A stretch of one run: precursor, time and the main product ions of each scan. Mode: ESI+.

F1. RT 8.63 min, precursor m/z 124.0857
124.087 100
83.055 20

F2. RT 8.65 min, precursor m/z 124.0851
124.085 100
124.033 18
123.091 15
123.960 15
123.975 11

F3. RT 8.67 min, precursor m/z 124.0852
124.086 100
124.028 14
123.094 13
124.123 9

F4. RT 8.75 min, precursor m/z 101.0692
101.071 100
89.000 27

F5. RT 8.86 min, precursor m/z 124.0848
124.087 100
111.914 10
97.075 7

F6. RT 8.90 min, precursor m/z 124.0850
124.085 100
124.123 11
124.105 10
123.090 9
123.966 6
124.035 5

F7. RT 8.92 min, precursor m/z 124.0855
124.086 100
123.092 7
123.319 7

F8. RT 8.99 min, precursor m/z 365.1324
365.133 100
320.821 26
195.123 23
228.992 23
182.898 17
223.025 15
321.082 15
347.337 14
195.098 12

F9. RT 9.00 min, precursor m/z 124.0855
124.087 100
83.062 9

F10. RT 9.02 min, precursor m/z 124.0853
124.086 100
84.029 11

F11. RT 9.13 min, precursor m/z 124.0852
124.087 100
81.286 1

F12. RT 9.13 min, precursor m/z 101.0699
101.070 100
100.112 28
101.109 22

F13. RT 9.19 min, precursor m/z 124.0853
124.087 100
83.059 4

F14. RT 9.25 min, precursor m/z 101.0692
101.069 100
101.031 32

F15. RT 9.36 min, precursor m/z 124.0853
124.087 100
123.088 14
123.065 10
124.050 10
124.036 6

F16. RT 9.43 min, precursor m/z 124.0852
124.087 100
119.896 10

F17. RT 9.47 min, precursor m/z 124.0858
124.088 100
123.056 18
123.083 9
123.944 6

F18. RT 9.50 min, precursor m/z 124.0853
124.087 100
123.092 15
124.036 10
124.114 8
123.114 7
123.964 5

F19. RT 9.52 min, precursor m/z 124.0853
124.086 100
124.037 11
124.061 6
123.088 5

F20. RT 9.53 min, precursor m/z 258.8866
90.976 100
257.148 23

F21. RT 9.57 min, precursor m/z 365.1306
365.136 100
227.963 20
363.241 20
347.189 18
235.132 18
196.866 17
349.233 16
198.862 13
348.255 11
363.182 11
363.294 11
284.296 10
349.207 6
363.002 6

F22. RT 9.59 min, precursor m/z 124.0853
124.086 100
107.062 5

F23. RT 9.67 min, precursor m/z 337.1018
337.103 100
319.275 16
80.950 13
82.944 11
204.033 11
107.966 9
231.155 8
264.966 7
335.314 7
167.922 6
181.066 5
335.237 5
282.061 4

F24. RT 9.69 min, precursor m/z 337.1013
337.104 100
270.978 11
301.216 11
97.099 8
139.107 8
286.840 7
335.218 7
165.098 7
199.015 6
328.280 6
335.178 6
190.959 6
202.035 6
335.004 5

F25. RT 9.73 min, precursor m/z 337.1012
337.103 100
215.021 8
237.140 8
303.120 7
170.963 7
184.883 7
319.265 7
335.186 6
295.098 5
319.193 5

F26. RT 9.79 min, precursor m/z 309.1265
309.130 100
275.107 10
307.117 10
106.948 8
132.984 8
140.914 8
82.942 7
157.021 7
80.947 6
242.853 6
307.148 5
144.995 4
281.242 4
138.924 2

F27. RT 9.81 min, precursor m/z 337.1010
337.103 100
321.032 9
335.194 8
319.229 8
291.157 6
319.717 5
319.069 4
308.903 2

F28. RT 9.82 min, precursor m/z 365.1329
365.132 100
206.896 20
363.248 15
161.019 14
298.110 12
309.141 11
80.941 9
218.095 9
363.165 9
182.892 8
226.950 8
151.097 8
254.850 7
158.964 6

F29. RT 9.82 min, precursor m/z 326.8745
158.966 100
90.978 31
281.904 31
190.899 27
325.256 24
255.152 22
309.225 17
208.895 15

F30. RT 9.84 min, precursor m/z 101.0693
101.070 100
101.095 24
100.997 14

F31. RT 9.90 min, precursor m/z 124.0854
124.086 100
123.092 20
123.034 13
124.123 12
123.961 9

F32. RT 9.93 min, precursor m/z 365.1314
365.135 100
90.976 27
252.848 20
180.864 20
140.036 19
226.950 18
262.866 17
298.068 17
158.969 16

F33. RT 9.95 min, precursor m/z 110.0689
110.071 100
108.516 67

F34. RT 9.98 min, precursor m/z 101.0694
101.071 100
98.007 28
88.021 27
91.002 25
97.026 23
81.017 22
89.002 19
84.942 15

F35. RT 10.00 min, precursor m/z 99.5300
97.031 100
98.010 86
88.022 54
79.018 51
88.005 50
91.030 44
97.003 42
74.935 40
89.013 40
92.943 32
88.076 15

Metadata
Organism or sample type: Homo sapiens
Acquired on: maXis
Time: Week 5
Clinical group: healthy
Method: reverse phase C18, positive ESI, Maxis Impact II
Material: skin swab, lower back
Project: Lululemon clothes study
Repository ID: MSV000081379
